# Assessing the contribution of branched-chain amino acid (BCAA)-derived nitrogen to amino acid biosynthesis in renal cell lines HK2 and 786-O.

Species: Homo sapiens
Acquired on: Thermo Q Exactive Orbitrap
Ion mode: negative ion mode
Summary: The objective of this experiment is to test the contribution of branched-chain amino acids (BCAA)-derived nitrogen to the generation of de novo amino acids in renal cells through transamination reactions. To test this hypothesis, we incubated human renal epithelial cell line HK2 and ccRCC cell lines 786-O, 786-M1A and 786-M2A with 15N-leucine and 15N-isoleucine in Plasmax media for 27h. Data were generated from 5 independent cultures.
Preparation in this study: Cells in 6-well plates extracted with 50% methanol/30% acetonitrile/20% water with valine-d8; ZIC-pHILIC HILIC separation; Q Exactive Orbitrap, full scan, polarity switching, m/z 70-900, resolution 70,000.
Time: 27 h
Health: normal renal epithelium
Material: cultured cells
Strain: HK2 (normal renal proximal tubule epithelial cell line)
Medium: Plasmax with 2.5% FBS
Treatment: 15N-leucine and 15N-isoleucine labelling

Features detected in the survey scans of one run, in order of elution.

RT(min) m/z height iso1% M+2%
1.79 267.125 8.6e4 - -
1.79 272.014 7.5e4 - -
1.81 402.192 7.1e5 20 -
1.81 107.934 3.5e5 - -
1.81 102.056 3.0e5 - -
1.81 178.815 2.5e5 - -
1.81 188.092 2.2e5 - -
1.81 156.942 1.8e5 - -
1.81 78.919 1.7e5 - -
1.81 187.097 6.8e4 - -
1.81 143.034 6.2e4 - -
1.81 456.984 5.9e4 - -
1.81 243.086 5.6e4 - -
1.83 105.936 7.4e5 - -
1.83 121.029 7.4e5 - -
1.83 76.970 2.1e5 - -
1.83 176.817 1.7e5 - -
1.83 392.067 1.5e5 - -
1.83 298.028 1.3e5 - -
1.83 300.026 1.1e5 - -
1.83 88.040 1.1e5 - -
1.83 207.829 8.2e4 - -
1.83 146.027 7.0e4 - -
1.83 251.779 5.5e4 - -
1.85 138.019 6.0e5 - -
1.85 281.098 5.7e5 - -
1.85 165.018 3.7e5 14 -
1.85 437.212 2.4e5 - -
1.85 203.834 1.9e5 - -
1.85 146.082 1.1e5 - -
1.85 303.080 9.1e4 - -
1.85 161.045 9.1e4 - -
1.85 206.046 6.6e4 - -
1.85 113.024 6.1e4 - -
1.85 194.048 5.8e4 - -
1.87 170.996 7.5e5 - -
1.87 147.029 1.4e5 - -
1.87 159.065 1.4e5 - -
1.87 240.084 9.6e4 - -
1.87 322.076 8.4e4 - -
1.87 96.960 5.3e4 - -
1.89 164.035 3.7e5 - -
1.89 95.980 3.1e5 - -
1.89 195.905 1.9e5 - -
1.89 128.035 1.7e5 - -
1.89 254.881 1.2e5 - -
1.89 224.762 8.1e4 - -
1.89 219.185 7.8e4 - -
1.89 162.022 7.8e4 - -
1.89 243.080 7.7e4 - -
1.89 160.848 6.5e4 - -
1.89 174.961 6.0e4 - -
1.92 90.971 8.3e5 - -
1.92 121.029 7.0e5 - -
1.92 102.056 3.2e5 - -
1.92 154.036 1.4e5 - -
1.92 142.917 1.3e5 - -
1.92 109.052 6.1e4 - -
1.94 174.954 2.4e5 - -
1.94 80.916 2.3e5 - -
1.94 272.882 1.8e5 - -
1.94 130.050 1.3e5 - -
1.94 313.930 1.3e5 - -
1.94 222.914 1.1e5 - -
1.94 262.906 8.4e4 - -
1.94 305.081 6.0e4 - -
1.96 173.957 3.7e5 - -
1.96 235.953 2.4e5 - -
1.96 78.919 1.8e5 - -
1.96 140.919 1.3e5 - -
1.96 328.878 1.0e5 - -
1.96 155.946 7.9e4 - -
1.96 394.850 7.7e4 - -
1.96 116.035 7.0e4 - -
1.96 234.921 7.0e4 - -
1.96 189.033 5.9e4 - -
1.96 118.918 5.4e4 - -
1.98 154.947 7.1e5 - -
1.98 232.924 5.5e5 - -
1.98 233.923 1.0e5 - -
1.98 187.006 5.3e4 - -
1.98 190.071 5.2e4 - -
2.00 141.923 1.7e5 - -
2.00 252.883 1.0e5 - -
2.00 105.960 6.0e4 - -
2.00 198.860 5.2e4 - -
2.05 132.923 1.9e5 - -
2.05 98.949 1.8e5 - -
2.05 117.928 1.0e5 - -
2.05 75.015 8.1e4 - -
2.05 100.946 7.0e4 - -
2.05 223.074 5.9e4 - -
2.07 183.106 1.7e5 - -
2.07 115.920 1.6e5 - -
2.07 213.963 1.5e5 - -
2.07 206.949 1.1e5 - -
2.07 170.027 6.1e4 - -
2.09 183.055 1.1e5 - -
2.09 104.987 7.6e4 - -
2.11 219.163 9.3e4 - -
2.11 114.901 6.6e4 - -
2.13 138.019 6.6e5 - -
2.13 160.061 1.5e5 - -
2.13 416.991 7.9e4 - -
2.13 183.066 5.4e4 - -
2.15 105.936 6.8e5 - -
2.15 116.928 6.3e5 - -
2.15 351.020 7.2e4 - -
2.15 456.984 5.3e4 - -
2.17 108.996 3.6e5 - -
2.17 125.900 2.7e5 - -
2.17 312.913 1.2e5 - -
2.17 311.028 8.1e4 - -
2.17 221.149 8.1e4 - -
2.19 268.923 9.3e4 - -
2.19 219.186 9.2e4 - -
2.19 134.047 8.9e4 - -
2.19 251.779 5.2e4 - -
2.21 105.936 6.4e5 - -
2.21 125.899 1.9e5 - -
2.21 186.973 1.2e5 - -
2.24 77.013 2.9e5 - -
2.24 75.006 9.9e4 - -
2.24 75.002 7.8e4 - -
2.24 310.901 7.5e4 - -
2.24 440.859 7.4e4 - -
2.24 75.015 6.6e4 - -
2.24 139.975 5.4e4 - -
2.24 273.083 5.1e4 - -
2.26 138.019 6.1e5 - -
2.26 249.781 8.1e4 - -
2.28 164.899 8.5e4 - -
2.30 400.867 1.8e5 - -
2.30 310.877 6.1e4 - -
2.32 162.902 1.2e5 - -
2.32 244.170 1.1e5 - -
2.32 75.015 6.2e4 - -
2.34 121.029 6.2e5 - -
2.34 294.903 2.3e5 - -
2.34 188.938 1.9e5 - -
2.34 312.010 6.8e4 - -
2.34 251.147 5.3e4 - -
2.34 377.982 5.2e4 - -
2.34 199.133 5.1e4 - -
2.36 203.834 2.1e5 - -
2.38 146.965 3.3e5 - -
2.38 334.895 2.6e5 - -
2.38 152.035 2.1e5 - -
2.38 192.980 5.8e4 - -
2.40 138.019 6.9e5 - -
2.40 228.931 4.9e5 - -
2.40 244.905 5.8e4 - -
2.40 320.895 5.1e4 - -
2.42 75.011 1.5e5 - -
2.42 172.142 7.1e4 - -
2.42 272.921 5.1e4 - -
2.47 105.936 7.4e5 - -
2.47 129.092 5.0e5 - -
2.47 205.831 2.4e5 - -
2.47 311.168 7.4e4 - -
2.47 75.016 5.6e4 - -
2.47 283.800 5.2e4 - -
2.47 307.165 5.1e4 - -
2.47 165.091 5.1e4 - -
2.49 135.970 2.3e5 - -
2.49 75.011 9.3e4 - -
2.49 206.046 6.6e4 - -
2.49 223.797 5.1e4 - -
2.51 212.834 3.4e5 - -
2.51 166.957 1.2e5 - -
2.51 294.178 1.0e5 - -
2.51 207.829 9.1e4 - -
2.51 337.905 7.8e4 - -
2.51 213.185 7.0e4 - -
2.51 294.764 6.3e4 - -
2.51 253.057 5.8e4 - -
2.53 196.866 4.9e5 - -
2.53 216.830 1.7e5 - -
2.53 205.866 1.5e5 - -
2.53 198.864 1.1e5 - -
2.53 285.799 6.4e4 - -
2.53 277.143 6.3e4 - -
2.53 330.170 5.8e4 - -
2.53 462.297 5.4e4 - -
2.55 116.928 7.3e5 - -
2.55 76.970 1.8e5 - -
2.55 174.059 1.3e5 - -
2.55 436.282 8.4e4 - -
2.55 235.121 6.5e4 - -
2.55 298.046 6.0e4 - -
2.55 256.783 5.3e4 - -
2.57 154.087 5.8e5 - -
2.57 116.934 5.1e5 - -
2.57 281.248 4.0e5 19 -
2.57 283.263 3.8e5 - -
2.57 260.128 2.3e5 - -
2.57 203.868 1.8e5 - -
2.57 130.931 1.6e5 - -
2.57 107.050 1.5e5 - -
2.57 582.339 1.2e5 - -
2.57 256.235 1.1e5 - -
2.57 132.929 9.6e4 - -
2.57 219.140 5.8e4 - -
2.59 138.019 7.5e5 - -
2.59 194.868 6.2e5 - -
2.59 214.832 4.4e5 - -
2.59 231.080 4.1e5 - -
2.59 556.324 3.1e5 - -
2.59 152.035 2.5e5 - -
2.59 129.019 1.7e5 - -
2.59 169.065 1.3e5 - -
2.59 238.108 1.3e5 - -
2.59 152.071 1.0e5 - -
2.59 152.986 7.1e4 - -
2.61 421.213 7.7e5 - -
2.61 160.043 7.5e5 - -
2.61 103.040 7.4e5 - -
2.61 138.086 6.1e5 - -
2.61 267.064 6.1e5 10 -
2.61 245.056 5.1e5 - -
2.61 125.900 3.7e5 - -
2.61 136.070 3.7e5 - -
2.61 126.060 3.2e5 - -
2.61 411.135 3.0e5 - -
2.61 223.074 2.7e5 - -
2.61 134.047 2.6e5 - -
2.61 246.077 2.5e5 - -
2.61 117.055 2.3e5 - -
2.61 227.201 2.1e5 - -
2.61 227.128 1.7e5 - -
2.61 187.097 9.3e4 - -
2.61 394.168 9.2e4 - -
2.61 108.021 8.6e4 - -
2.61 158.082 8.4e4 - -
2.61 289.045 6.4e4 - -
2.61 109.029 6.0e4 - -
2.61 241.217 5.9e4 - -
2.61 154.942 5.4e4 - -
2.61 81.063 5.1e4 - -
2.63 133.991 7.3e5 - -
2.63 153.071 6.0e5 - -
2.63 402.192 4.7e5 13 -
2.63 240.103 3.3e5 - -
2.63 388.146 3.1e5 - -
2.63 146.027 3.1e5 - -
2.63 194.048 2.8e5 - -
2.63 181.069 2.6e5 - -
2.63 454.316 2.5e5 - -
2.63 192.033 2.2e5 - -
2.63 98.024 2.1e5 - -
2.63 111.020 2.1e5 - -
2.63 311.028 2.0e5 - -
2.63 132.867 1.9e5 - -
2.63 204.057 7.7e4 - -
2.63 91.996 5.9e4 - -
2.63 169.123 5.6e4 - -
2.63 168.029 5.2e4 - -
2.65 162.022 4.0e5 - -
2.65 435.023 2.7e5 - -
2.65 433.116 1.7e5 - -
2.65 178.051 1.4e5 - -
2.65 169.061 1.1e5 - -
2.65 155.107 1.0e5 - -
2.65 356.040 8.9e4 - -
2.68 87.008 3.3e5 - -
2.68 351.020 1.4e5 - -
2.68 416.991 1.4e5 - -
2.68 137.035 1.1e5 - -
2.68 143.034 7.2e4 - -
2.68 126.952 6.6e4 - -
2.70 114.936 3.3e5 - -
2.70 522.955 7.7e4 - -
2.70 134.865 5.9e4 - -
2.74 204.066 6.8e4 - -
2.74 128.941 5.2e4 - -
2.76 170.996 3.8e5 - -
2.76 426.285 2.9e5 - -
2.76 125.900 2.6e5 - -
2.76 88.040 1.1e5 - -
2.76 94.993 8.3e4 - -
2.80 87.008 6.0e5 4 -
2.82 78.919 1.6e5 - -
2.82 219.208 5.9e4 - -
2.85 322.076 1.8e5 - -
2.85 218.111 1.5e5 - -
2.85 88.040 1.3e5 - -
2.85 132.012 1.1e5 - -
2.85 218.136 1.0e5 - -
2.85 427.288 7.9e4 - -
2.85 218.117 7.4e4 - -
2.85 211.133 6.7e4 - -
2.85 179.034 5.3e4 - -
2.87 146.082 1.5e5 - -
2.87 121.065 5.8e4 - -
2.87 321.080 5.1e4 - -
2.89 281.098 6.4e5 12 -
2.89 189.033 4.2e5 8 7
2.89 240.084 4.0e5 11 -
2.89 392.068 3.8e5 16 -
2.89 437.213 3.8e5 21 -
2.89 300.026 1.5e5 - -
2.89 262.066 1.3e5 - -
2.89 318.028 6.2e4 - -
2.91 110.975 2.0e5 - -
2.91 76.970 1.9e5 - -
2.91 298.029 1.6e5 - -
2.91 155.046 9.2e4 - -
2.91 219.184 8.7e4 - -
2.91 219.101 8.7e4 - -
2.91 368.030 8.1e4 - -
2.91 346.048 7.7e4 - -
2.91 470.044 7.5e4 - -
2.91 292.139 5.2e4 - -
2.93 303.080 1.8e5 7 -
2.93 452.013 6.4e4 - -
2.93 133.086 6.2e4 - -
2.93 218.067 5.2e4 - -
2.95 130.050 5.1e5 9 -
2.95 207.829 9.3e4 - -
2.95 144.030 7.6e4 - -
2.95 223.797 6.9e4 - -
3.00 121.029 6.5e5 - -
3.02 128.035 2.6e5 - -
3.02 90.971 2.4e5 - -
3.02 154.036 1.4e5 - -
3.04 160.061 4.2e5 - -
3.04 140.978 9.0e4 - -
3.06 117.928 7.7e4 - -
3.06 148.007 6.0e4 - -
3.08 166.017 3.5e5 5 -
3.08 243.080 3.2e5 13 6
3.08 190.071 1.8e5 - -
3.08 78.919 1.1e5 - -
3.08 216.087 1.1e5 - -
3.11 76.970 2.1e5 - -
3.11 312.913 1.0e5 - -
3.11 256.919 6.4e4 - -
3.13 134.047 1.9e5 - -
3.13 169.928 5.4e4 - -
3.15 167.931 1.6e5 - -
3.17 197.031 3.2e5 - -
3.17 82.954 3.1e5 - -
3.17 107.934 3.0e5 - -
3.17 334.895 2.5e5 - -
3.17 84.951 1.2e5 - -
3.17 268.923 9.5e4 - -
3.17 312.010 6.7e4 - -
3.17 330.861 5.8e4 - -
3.17 332.858 5.8e4 - -
3.19 138.019 6.2e5 - -
3.19 228.931 4.3e5 - -
3.19 188.939 1.7e5 - -
3.21 294.903 2.0e5 - -
3.21 400.867 1.5e5 - -
3.21 94.993 5.4e4 - -
3.21 325.183 5.1e4 - -
3.23 121.029 6.7e5 - -
3.23 146.965 6.6e5 - -
3.23 245.038 6.2e4 - -
3.25 181.050 1.9e5 - -
3.25 134.973 5.2e4 - -
3.28 138.019 6.2e5 - -
3.28 162.959 3.0e5 - -
3.28 144.975 2.8e5 - -
3.28 76.970 2.2e5 - -
3.28 272.882 1.7e5 - -
3.28 89.015 7.0e4 - -
3.28 219.141 5.5e4 - -
3.30 103.999 4.7e5 - -
3.30 112.051 2.5e5 - -
3.30 310.901 1.2e5 - -
3.30 249.170 8.9e4 - -
3.30 89.032 6.5e4 - -
3.32 187.041 8.1e5 8 -
3.32 105.936 6.7e5 - -
3.32 123.902 6.7e5 - -
3.32 125.900 2.6e5 - -
3.32 186.045 2.3e5 - -
3.32 221.011 1.6e5 - -
3.34 94.029 1.5e5 - -
3.34 234.921 8.3e4 - -
3.34 202.071 7.0e4 - -
3.34 244.905 5.8e4 - -
3.34 222.914 5.7e4 - -
3.36 128.035 7.7e5 - -
3.39 156.963 1.3e5 - -
3.39 192.997 5.8e4 - -
3.41 115.003 1.8e5 - -
3.41 141.923 1.3e5 - -
3.41 440.859 5.3e4 - -
3.43 310.877 5.1e4 - -
3.49 219.207 5.6e4 - -
3.52 101.981 8.9e4 - -
3.54 165.894 5.2e4 - -
3.56 163.896 6.3e4 - -
3.58 94.993 5.9e4 - -
3.60 235.953 5.2e5 - -
3.60 313.930 3.2e5 - -
3.60 140.010 7.0e4 - -
3.60 235.072 6.5e4 - -
